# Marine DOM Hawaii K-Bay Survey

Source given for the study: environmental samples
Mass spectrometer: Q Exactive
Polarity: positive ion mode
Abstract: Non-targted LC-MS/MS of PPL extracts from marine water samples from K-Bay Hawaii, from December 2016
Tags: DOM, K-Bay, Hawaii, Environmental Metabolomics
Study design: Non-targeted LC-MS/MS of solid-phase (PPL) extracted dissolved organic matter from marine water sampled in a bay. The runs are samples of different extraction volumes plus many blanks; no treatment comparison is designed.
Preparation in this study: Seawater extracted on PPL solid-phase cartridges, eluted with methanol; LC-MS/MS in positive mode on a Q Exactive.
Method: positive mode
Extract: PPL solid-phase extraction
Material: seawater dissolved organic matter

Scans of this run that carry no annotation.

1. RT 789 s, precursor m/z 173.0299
97.008 <22>, 99.003 <121>, 104.008 <23>, 122.019 <655>, 132.004 <221>, 145.035 <21>, 149.940 <44>, 150.014 <999>, 151.018 <45>, 173.030 <36>

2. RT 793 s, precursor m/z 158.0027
78.997 <110>, 88.968 <50>, 90.948 <58>, 97.008 <419>, 106.992 <472>, 107.950 <49>, 114.971 <27>, 125.002 <999>, 125.961 <64>, 128.951 <279>, 130.008 <22>, 135.945 <137>, 146.961 <193>, 148.018 <35>, 153.956 <102>

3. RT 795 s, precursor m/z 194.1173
82.933 <15>, 84.960 <34>, 95.049 <12>, 107.049 <41>, 109.959 <65>, 111.968 <40>, 112.967 <13>, 118.954 <13>, 129.979 <16>, 130.966 <16>, 135.044 <553>, 136.047 <58>, 141.959 <17>, 141.970 <39>, 142.978 <37>, 148.977 <35>, 153.948 <13>, 159.969 <13>, 170.972 <65>, 171.959 <13>, 194.117 <999>

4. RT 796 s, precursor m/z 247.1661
84.960 <33>, 124.087 <999>, 125.091 <88>, 148.087 <27>, 165.113 <21>, 182.956 <41>, 183.924 <67>, 189.113 <22>, 196.932 <54>, 200.966 <32>, 206.918 <49>, 223.919 <133>, 224.927 <971>, 237.908 <55>, 242.937 <21>, 247.166 <36>

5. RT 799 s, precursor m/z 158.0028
78.997 <110>, 88.968 <71>, 89.940 <20>, 90.948 <93>, 97.008 <416>, 106.992 <457>, 107.950 <71>, 108.958 <22>, 114.971 <33>, 125.003 <999>, 125.961 <93>, 128.951 <410>, 135.945 <201>, 146.961 <273>, 148.018 <29>, 153.956 <147>

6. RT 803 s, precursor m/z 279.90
84.960 <255>, 90.977 <43>, 169.945 <54>, 179.929 <81>, 183.924 <320>, 185.940 <392>, 197.941 <59>, 200.919 <169>, 211.920 <251>, 215.915 <65>, 216.951 <291>, 218.928 <57>, 220.885 <73>, 223.920 <54>, 228.913 <81>, 229.928 <55>, 230.906 <53>, 233.924 <50>, 234.950 <468>, 237.909 <83>, 238.935 <67>, 251.914 <999>, 252.916 <53>, 256.907 <63>, 256.940 <62>, 257.875 <160>, 257.967 <453>, 269.925 <77>

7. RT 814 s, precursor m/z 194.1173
82.933 <22>, 107.049 <42>, 109.958 <37>, 118.954 <11>, 128.951 <21>, 135.044 <539>, 136.047 <70>, 141.971 <46>, 142.978 <48>, 153.028 <17>, 170.973 <109>, 176.972 <39>, 194.117 <999>

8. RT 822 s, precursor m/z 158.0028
78.997 <102>, 88.968 <82>, 89.940 <23>, 90.948 <97>, 97.008 <414>, 105.935 <21>, 106.992 <455>, 107.950 <77>, 108.958 <23>, 114.971 <38>, 125.002 <999>, 125.961 <110>, 128.951 <456>, 135.945 <219>, 146.961 <293>, 148.018 <22>, 153.956 <157>

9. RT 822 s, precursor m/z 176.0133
78.997 <44>, 88.968 <123>, 90.948 <54>, 97.008 <229>, 106.992 <438>, 107.950 <82>, 114.972 <65>, 125.003 <999>, 125.961 <108>, 128.951 <677>, 130.008 <22>, 135.945 <284>, 146.961 <472>, 148.018 <41>, 149.023 <148>, 153.956 <206>, 158.003 <239>, 158.961 <97>, 176.013 <141>

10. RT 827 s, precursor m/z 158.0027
78.997 <116>, 88.968 <83>, 89.940 <24>, 90.948 <91>, 97.008 <413>, 105.935 <21>, 106.992 <468>, 107.950 <76>, 108.958 <24>, 114.971 <42>, 125.002 <999>, 125.961 <107>, 128.951 <440>, 135.945 <225>, 146.961 <310>, 153.956 <163>

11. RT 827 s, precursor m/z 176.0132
78.997 <56>, 88.968 <125>, 90.948 <55>, 97.008 <229>, 106.992 <480>, 107.950 <80>, 114.971 <57>, 125.003 <999>, 125.961 <122>, 128.951 <691>, 130.008 <20>, 135.945 <297>, 146.961 <490>, 148.018 <35>, 149.023 <157>, 153.956 <229>, 158.003 <259>, 158.961 <99>, 176.013 <169>

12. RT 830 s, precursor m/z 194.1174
82.933 <36>, 89.059 <12>, 95.049 <10>, 107.049 <41>, 109.959 <34>, 118.954 <13>, 121.101 <11>, 128.951 <17>, 135.044 <517>, 136.047 <64>, 141.970 <95>, 142.978 <64>, 146.961 <12>, 149.059 <41>, 149.096 <17>, 156.957 <15>, 166.971 <10>, 170.973 <160>, 171.958 <11>, 176.972 <49>, 194.117 <999>

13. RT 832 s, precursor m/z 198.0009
78.997 <34>, 97.008 <102>, 100.076 <34>, 106.992 <315>, 125.003 <681>, 126.955 <58>, 133.950 <24>, 144.966 <47>, 156.976 <68>, 158.003 <367>, 174.985 <999>, 175.984 <57>, 176.013 <238>, 179.990 <40>, 198.001 <361>

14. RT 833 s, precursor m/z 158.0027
78.997 <99>, 88.968 <82>, 89.940 <23>, 90.948 <95>, 97.008 <413>, 105.935 <21>, 106.992 <439>, 107.950 <76>, 108.958 <25>, 114.971 <39>, 125.002 <999>, 125.961 <103>, 128.951 <443>, 135.945 <212>, 146.961 <291>, 153.956 <159>

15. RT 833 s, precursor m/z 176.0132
78.997 <54>, 88.969 <130>, 90.948 <66>, 97.008 <223>, 106.992 <462>, 107.950 <82>, 114.972 <60>, 125.003 <999>, 125.961 <134>, 128.951 <693>, 135.945 <301>, 146.961 <474>, 148.019 <34>, 149.023 <144>, 153.956 <210>, 158.003 <245>, 158.961 <90>, 176.013 <139>

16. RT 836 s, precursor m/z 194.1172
82.933 <22>, 84.960 <14>, 107.049 <36>, 109.959 <54>, 118.954 <14>, 121.101 <10>, 128.951 <21>, 135.044 <451>, 135.115 <11>, 136.047 <85>, 141.970 <107>, 142.978 <55>, 147.957 <16>, 149.059 <43>, 149.095 <11>, 156.958 <35>, 170.973 <145>, 171.959 <11>, 176.972 <49>, 184.969 <10>, 194.117 <999>

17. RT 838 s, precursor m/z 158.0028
78.997 <92>, 88.968 <76>, 90.948 <89>, 97.008 <403>, 106.992 <449>, 107.950 <73>, 108.958 <20>, 114.971 <34>, 125.002 <999>, 125.961 <99>, 128.951 <422>, 135.945 <215>, 146.961 <287>, 153.956 <150>

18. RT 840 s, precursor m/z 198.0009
97.008 <61>, 100.076 <40>, 106.992 <222>, 125.003 <457>, 126.955 <40>, 144.966 <30>, 156.975 <73>, 158.003 <231>, 174.985 <999>, 175.984 <69>, 176.013 <142>, 179.990 <37>, 198.001 <340>

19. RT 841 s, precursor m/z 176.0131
78.997 <54>, 88.968 <127>, 90.948 <46>, 97.008 <220>, 106.992 <440>, 107.950 <84>, 114.971 <57>, 125.003 <999>, 125.961 <115>, 128.951 <704>, 135.945 <311>, 146.961 <470>, 148.019 <41>, 149.023 <113>, 153.956 <204>, 158.003 <239>, 158.961 <100>, 176.013 <145>

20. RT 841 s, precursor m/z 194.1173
82.933 <42>, 84.960 <13>, 107.049 <45>, 109.959 <74>, 119.963 <12>, 128.951 <39>, 135.044 <537>, 135.080 <12>, 136.047 <57>, 141.971 <105>, 142.978 <86>, 146.961 <14>, 147.957 <15>, 149.060 <18>, 149.096 <18>, 166.970 <12>, 168.974 <14>, 170.973 <170>, 171.960 <14>, 176.969 <13>, 176.982 <20>, 177.091 <20>, 194.118 <999>

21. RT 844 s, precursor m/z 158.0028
78.997 <93>, 88.968 <71>, 90.948 <86>, 97.008 <403>, 106.992 <444>, 107.950 <65>, 114.971 <35>, 125.002 <999>, 125.961 <95>, 128.951 <408>, 135.945 <203>, 146.961 <275>, 153.956 <146>

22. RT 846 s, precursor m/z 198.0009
78.997 <23>, 97.008 <69>, 100.076 <32>, 106.992 <210>, 125.003 <446>, 126.955 <43>, 144.966 <21>, 156.975 <68>, 158.003 <236>, 174.985 <999>, 175.984 <77>, 176.013 <151>, 179.990 <42>, 198.001 <337>

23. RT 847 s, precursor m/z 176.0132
78.997 <58>, 88.968 <99>, 90.948 <50>, 97.008 <230>, 106.992 <456>, 107.950 <75>, 114.972 <52>, 125.003 <999>, 125.961 <103>, 128.951 <601>, 135.945 <277>, 146.961 <430>, 148.018 <33>, 149.023 <118>, 153.956 <210>, 158.003 <263>, 158.961 <88>, 176.013 <168>

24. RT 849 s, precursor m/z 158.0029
78.997 <101>, 88.968 <73>, 89.940 <20>, 90.948 <84>, 97.008 <416>, 106.992 <464>, 107.950 <70>, 113.964 <20>, 114.971 <33>, 125.002 <999>, 125.961 <92>, 128.951 <391>, 135.945 <188>, 146.961 <258>, 153.956 <139>

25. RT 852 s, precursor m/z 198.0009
97.008 <49>, 100.076 <40>, 106.992 <174>, 125.003 <375>, 126.956 <34>, 144.966 <20>, 156.975 <66>, 158.003 <191>, 174.985 <999>, 175.984 <84>, 176.013 <119>, 179.990 <42>, 198.001 <366>

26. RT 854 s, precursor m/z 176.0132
78.997 <52>, 88.968 <105>, 90.948 <46>, 97.008 <233>, 106.992 <453>, 107.950 <63>, 114.972 <51>, 125.003 <999>, 125.961 <105>, 128.951 <570>, 135.945 <257>, 146.961 <376>, 148.018 <34>, 149.023 <125>, 153.956 <181>, 158.003 <241>, 158.961 <83>, 176.013 <145>

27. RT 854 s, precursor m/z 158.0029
78.997 <95>, 88.968 <66>, 90.948 <78>, 97.008 <410>, 106.992 <441>, 107.950 <57>, 114.971 <31>, 125.002 <999>, 125.961 <86>, 128.951 <352>, 135.945 <177>, 146.961 <256>, 148.018 <21>, 153.956 <134>

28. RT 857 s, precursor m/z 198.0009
97.008 <65>, 100.076 <39>, 106.992 <205>, 125.003 <415>, 126.955 <35>, 156.975 <65>, 158.003 <212>, 174.985 <999>, 175.984 <60>, 176.013 <133>, 179.991 <42>, 198.001 <348>

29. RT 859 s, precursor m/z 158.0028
78.997 <98>, 88.968 <65>, 90.948 <74>, 97.008 <407>, 106.992 <460>, 107.950 <53>, 114.971 <27>, 125.002 <999>, 125.961 <79>, 128.951 <327>, 135.945 <168>, 146.961 <223>, 153.956 <120>

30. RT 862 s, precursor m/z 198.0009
78.997 <21>, 97.008 <75>, 100.076 <28>, 106.992 <225>, 125.003 <447>, 126.956 <36>, 144.966 <25>, 156.975 <62>, 158.003 <270>, 174.985 <999>, 175.984 <63>, 176.013 <145>, 179.990 <48>, 198.001 <375>

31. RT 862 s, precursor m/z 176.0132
78.997 <55>, 88.968 <92>, 90.948 <40>, 97.008 <229>, 106.992 <448>, 107.950 <64>, 114.972 <47>, 125.002 <999>, 125.961 <85>, 128.951 <499>, 130.008 <22>, 135.945 <243>, 146.961 <348>, 148.019 <28>, 149.023 <110>, 153.956 <154>, 158.003 <254>, 158.961 <80>, 159.006 <20>, 176.013 <155>

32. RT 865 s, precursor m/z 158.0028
78.997 <96>, 88.968 <53>, 90.948 <65>, 97.008 <406>, 106.992 <451>, 107.950 <54>, 114.971 <27>, 125.003 <999>, 125.961 <71>, 128.951 <308>, 135.945 <151>, 146.961 <206>, 153.956 <117>

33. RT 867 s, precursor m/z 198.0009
78.997 <25>, 97.008 <77>, 100.076 <34>, 106.992 <287>, 125.003 <568>, 126.955 <36>, 144.966 <24>, 156.975 <73>, 158.003 <290>, 174.985 <999>, 175.984 <64>, 176.013 <169>, 179.990 <39>, 198.001 <327>

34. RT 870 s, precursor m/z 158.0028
78.997 <105>, 88.968 <54>, 90.948 <62>, 97.008 <402>, 106.992 <453>, 107.950 <47>, 114.971 <23>, 125.002 <999>, 125.961 <66>, 128.951 <280>, 135.945 <133>, 146.961 <188>, 148.019 <21>, 153.956 <99>, 158.003 <21>

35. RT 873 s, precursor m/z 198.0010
78.997 <23>, 97.008 <104>, 100.076 <29>, 106.992 <335>, 125.003 <684>, 126.955 <35>, 144.965 <24>, 156.975 <67>, 158.003 <401>, 174.985 <999>, 175.984 <60>, 176.013 <229>, 179.991 <37>, 198.001 <330>

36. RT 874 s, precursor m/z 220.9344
90.977 <999>, 91.054 <244>, 107.049 <27>, 119.049 <981>, 135.044 <270>, 156.974 <91>, 163.039 <482>, 174.985 <860>, 175.984 <67>, 178.123 <873>, 179.991 <28>, 198.001 <409>, 198.998 <23>

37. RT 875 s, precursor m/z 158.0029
78.997 <91>, 88.968 <47>, 90.948 <57>, 97.008 <410>, 106.992 <446>, 107.950 <49>, 114.972 <23>, 125.003 <999>, 125.961 <64>, 128.951 <280>, 135.945 <136>, 146.961 <188>, 148.019 <20>, 153.956 <96>

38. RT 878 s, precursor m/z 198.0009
78.997 <25>, 97.008 <97>, 100.076 <32>, 106.992 <325>, 125.003 <650>, 126.956 <26>, 156.975 <72>, 158.003 <344>, 174.985 <999>, 175.984 <65>, 176.013 <198>, 179.990 <49>, 198.001 <375>

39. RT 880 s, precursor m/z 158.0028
78.997 <98>, 88.968 <48>, 90.948 <62>, 97.008 <411>, 106.992 <447>, 107.950 <47>, 114.971 <25>, 125.002 <999>, 125.961 <65>, 128.951 <262>, 135.945 <133>, 146.961 <178>, 153.956 <95>

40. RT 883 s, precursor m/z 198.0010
78.997 <28>, 97.008 <89>, 100.076 <33>, 106.992 <300>, 125.003 <601>, 126.955 <41>, 144.966 <22>, 156.975 <67>, 158.003 <335>, 174.985 <999>, 175.984 <65>, 176.013 <188>, 179.990 <44>, 198.001 <327>

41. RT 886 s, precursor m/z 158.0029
78.997 <97>, 88.968 <46>, 90.948 <56>, 97.008 <411>, 106.992 <448>, 107.950 <43>, 114.971 <25>, 125.002 <999>, 125.961 <57>, 126.006 <21>, 128.951 <259>, 135.945 <133>, 146.961 <177>, 148.019 <20>, 153.956 <93>

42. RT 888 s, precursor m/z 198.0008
78.997 <29>, 97.008 <102>, 100.076 <33>, 106.992 <307>, 125.002 <656>, 126.955 <34>, 144.965 <21>, 156.975 <63>, 158.003 <345>, 174.985 <999>, 175.984 <65>, 176.013 <206>, 179.990 <40>, 198.001 <337>

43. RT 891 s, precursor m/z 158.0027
78.997 <92>, 88.968 <47>, 90.948 <51>, 97.008 <407>, 106.992 <436>, 107.950 <44>, 114.971 <20>, 125.002 <999>, 125.961 <59>, 128.951 <246>, 135.945 <124>, 146.961 <169>, 153.956 <94>

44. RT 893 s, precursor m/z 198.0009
78.997 <28>, 97.008 <92>, 100.076 <35>, 106.992 <324>, 125.003 <619>, 126.956 <28>, 156.975 <74>, 158.003 <335>, 174.985 <999>, 175.984 <61>, 176.013 <184>, 179.990 <37>, 198.001 <331>

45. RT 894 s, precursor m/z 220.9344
90.977 <981>, 91.054 <260>, 107.050 <25>, 118.041 <37>, 119.049 <831>, 135.044 <220>, 156.974 <72>, 163.039 <693>, 174.985 <999>, 175.985 <59>, 178.123 <926>, 179.990 <25>, 198.001 <431>

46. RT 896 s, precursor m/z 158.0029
78.997 <92>, 88.968 <45>, 90.948 <52>, 97.008 <418>, 106.992 <446>, 107.950 <44>, 114.971 <23>, 125.002 <999>, 125.961 <57>, 128.951 <252>, 135.945 <121>, 146.961 <183>, 148.019 <21>, 153.956 <96>

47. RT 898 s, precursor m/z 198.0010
78.997 <21>, 97.008 <82>, 100.076 <30>, 106.992 <284>, 125.003 <599>, 126.955 <26>, 156.975 <66>, 158.003 <324>, 174.985 <999>, 175.984 <55>, 176.013 <179>, 179.990 <35>, 198.001 <338>
